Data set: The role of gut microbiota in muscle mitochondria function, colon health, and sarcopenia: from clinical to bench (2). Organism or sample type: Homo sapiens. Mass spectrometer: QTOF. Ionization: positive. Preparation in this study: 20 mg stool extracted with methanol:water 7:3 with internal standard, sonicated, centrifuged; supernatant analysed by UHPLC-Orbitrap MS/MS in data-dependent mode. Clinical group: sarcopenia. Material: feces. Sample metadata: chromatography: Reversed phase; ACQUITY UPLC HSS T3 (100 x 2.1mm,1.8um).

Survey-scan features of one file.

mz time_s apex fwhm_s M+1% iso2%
351.1 247 3.4e2 4 - -
309.2 247 3.6e2 5 - -
343.1 248 5.5e2 3 - -
828.5 248 5.1e2 2 - -
188.1 248 4.4e2 4 - -
285.1 248 3.9e2 4 - -
136.1 248 1.3e3 6 - -
305.1 248 7.5e2 5 - -
641.3 248 6.0e2 2 - -
321.2 248 5.5e2 17 - -
263.1 248 3.1e2 9 - -
175.0 249 3.7e2 11 - -
215.0 249 2.7e2 5 - -
196.1 250 4.1e2 7 - -
398.1 250 1.3e3 3 - -
336.2 250 9.0e2 3 - -
223.1 250 7.2e2 8 - -
293.1 250 6.0e2 31 - -
321.2 250 3.8e2 12 - -
267.1 250 3.7e2 10 - -
271.1 250 3.3e2 3 - -
141.1 250 3.3e2 7 - -
229.1 250 2.8e2 3 - -
93.1 250 2.6e2 8 - -
213.1 251 3.4e2 5 - -
105.0 251 5.2e2 19 - -
197.2 251 3.7e2 6 - -
180.1 251 2.8e2 3 - -
140.1 252 1.5e3 3 - -
312.1 252 1.0e3 4 - -
353.1 252 6.6e2 3 - -
163.1 252 6.1e2 5 - -
107.1 252 2.6e2 6 - -
307.2 252 1.2e3 3 - -
329.1 252 1.1e3 3 - -
239.2 252 5.7e2 17 - -
257.0 253 1.3e3 27 - -
194.1 253 7.4e2 2 - -
255.2 253 5.7e2 7 - -
297.2 253 5.3e2 8 - -
195.1 253 5.0e2 5 - -
241.1 253 4.8e2 2 - -
361.1 253 3.6e2 2 - -
339.2 253 7.2e2 4 - -
81.1 253 7.0e2 7 - -
355.2 253 4.7e2 11 - -
97.1 253 3.0e2 7 - -
137.0 253 2.5e2 3 - -
381.2 254 1.5e3 3 - -
194.1 254 1.4e3 2 - -
309.2 254 1.0e3 3 - -
331.2 254 9.6e2 3 32 -
253.1 254 7.7e2 13 - -
237.1 254 6.9e2 20 - -
279.2 254 5.8e2 13 - -
193.1 254 3.8e2 5 - -
127.1 254 3.5e2 9 - -
283.2 254 2.5e2 3 - -
184.1 254 8.4e2 3 - -
166.1 254 5.2e2 5 - -
79.1 254 3.3e2 12 - -
311.1 255 4.3e2 9 - -
371.1 255 4.0e2 2 - -
421.1 255 3.6e2 2 - -
181.0 255 1.3e3 28 - -
241.1 255 5.1e2 7 - -
334.1 255 4.8e2 6 - -
242.1 255 4.0e2 3 - -
314.2 255 3.7e2 9 - -
385.2 255 3.4e2 2 - -
267.2 255 3.2e2 7 - -
271.1 255 3.0e2 2 - -
295.2 256 7.7e2 20 - -
434.2 256 6.6e2 4 - -
199.1 256 5.9e2 3 - -
141.0 256 5.1e2 4 - -
303.2 256 4.6e2 14 - -
299.1 256 3.9e2 8 - -
138.1 256 3.1e2 3 - -
372.2 256 9.5e2 3 - -
334.2 256 8.4e2 2 - -
265.1 256 4.4e2 7 - -
297.2 257 4.5e2 13 - -
281.1 257 3.7e2 19 - -
479.2 257 2.9e2 6 - -
331.1 257 8.3e2 7 - -
383.2 257 3.6e2 3 - -
225.1 257 3.4e2 4 - -
168.1 258 4.3e2 3 - -
263.2 258 6.6e2 3 - -
265.1 258 2.5e2 3 - -
336.2 259 5.5e2 2 - -
466.2 259 4.0e2 4 - -
498.3 260 6.2e2 8 - -
421.2 260 4.0e2 2 - -
397.2 260 5.4e2 12 - -
405.2 260 3.2e2 5 - -
305.1 261 6.4e2 3 - -
83.1 261 5.2e2 10 - -
57.1 261 4.8e2 8 - -
343.1 261 4.4e2 5 - -
323.2 261 6.5e2 9 - -
347.1 261 6.2e2 3 - -
309.2 261 5.8e2 4 - -
343.1 261 4.5e2 8 - -
303.1 261 4.3e2 5 - -
175.0 261 3.0e2 3 - -
201.1 262 5.8e2 8 - -
331.2 262 5.4e2 2 - -
184.1 262 5.1e2 2 - -
245.1 262 4.4e2 4 - -
194.1 262 9.1e2 3 - -
385.2 262 8.6e2 3 33 -
101.1 262 5.9e2 9 - -
264.1 262 5.7e2 7 - -
55.1 262 5.3e2 9 - -
340.2 262 5.1e2 8 - -
468.3 262 5.0e2 10 - -
145.0 262 3.2e2 4 - -
697.3 263 1.4e3 2 - -
164.1 263 1.0e3 4 - -
673.3 263 6.3e2 2 - -
377.1 263 4.0e2 4 - -
699.4 263 3.2e2 3 - -
375.1 263 7.6e2 4 - -
183.1 263 4.5e2 2 - -
434.2 263 4.4e2 3 - -
365.2 264 5.8e2 7 - -
347.2 265 7.0e2 4 - -
634.4 265 2.9e2 2 - -
303.1 265 3.9e2 8 - -
227.1 265 3.5e2 5 - -
235.2 265 2.6e2 7 - -
453.2 266 5.0e2 5 - -
357.2 266 3.3e2 3 - -
267.1 266 2.8e2 2 - -
136.1 266 9.4e2 3 - -
335.2 266 6.9e2 3 - -
375.2 266 5.3e2 4 - -
127.1 266 2.7e2 4 - -
362.1 267 1.3e3 4 29 -
377.1 267 8.8e2 3 - -
309.2 267 3.4e2 10 - -
99.0 267 3.2e2 11 - -
95.1 267 3.0e2 3 - -
307.2 267 4.2e2 10 - -
228.1 267 3.6e2 6 - -
377.2 268 5.0e2 2 - -
258.1 268 4.0e2 2 - -
555.4 268 3.5e2 2 - -
176.1 269 1.4e3 4 - -
611.3 269 9.1e2 9 48 -
162.1 269 5.3e2 2 - -
472.3 269 5.1e2 2 - -
135.1 269 4.6e2 3 - -
220.1 269 1.6e3 3 - -
275.1 269 1.2e3 3 - -
282.1 269 6.5e2 3 - -
134.1 269 5.8e2 2 - -
537.3 269 4.0e2 2 - -
195.1 270 5.6e2 11 - -
495.3 270 5.6e2 2 - -
232.1 270 5.4e2 10 - -
352.2 270 4.0e2 3 - -
146.1 270 5.4e2 3 - -
321.2 270 4.9e2 10 - -
87.0 270 3.7e2 16 - -
389.1 270 3.2e2 3 - -
197.1 271 3.7e2 6 - -
314.2 271 3.4e2 7 - -
209.1 271 3.0e2 3 - -
373.2 271 1.7e3 9 19 -
159.0 271 8.6e2 19 - -
214.1 271 4.1e2 4 - -
332.2 271 3.1e2 5 - -
383.2 271 2.4e2 4 - -
321.2 272 1.5e3 2 - -
103.0 272 3.9e2 22 - -
95.1 272 3.5e2 4 - -
267.1 272 3.1e2 4 - -
95.1 272 2.8e2 8 - -
337.2 273 4.4e2 8 - -
81.1 273 4.4e2 19 - -
227.1 273 4.1e2 5 - -
277.1 273 4.0e2 28 - -
255.2 273 3.8e2 9 - -
339.2 273 3.7e2 4 - -
113.1 273 3.6e2 3 - -
309.2 273 7.5e2 5 - -
279.2 273 6.2e2 11 - -
297.2 273 3.3e2 4 - -
335.2 273 2.5e2 5 - -
323.2 274 7.3e2 3 - -
367.2 274 6.7e2 6 - -
211.1 274 5.6e2 6 - -
267.2 274 2.8e2 2 - -
349.2 274 8.7e2 3 - -
338.2 274 6.3e2 5 - -
448.2 274 5.2e2 3 - -
235.1 274 5.0e2 4 - -
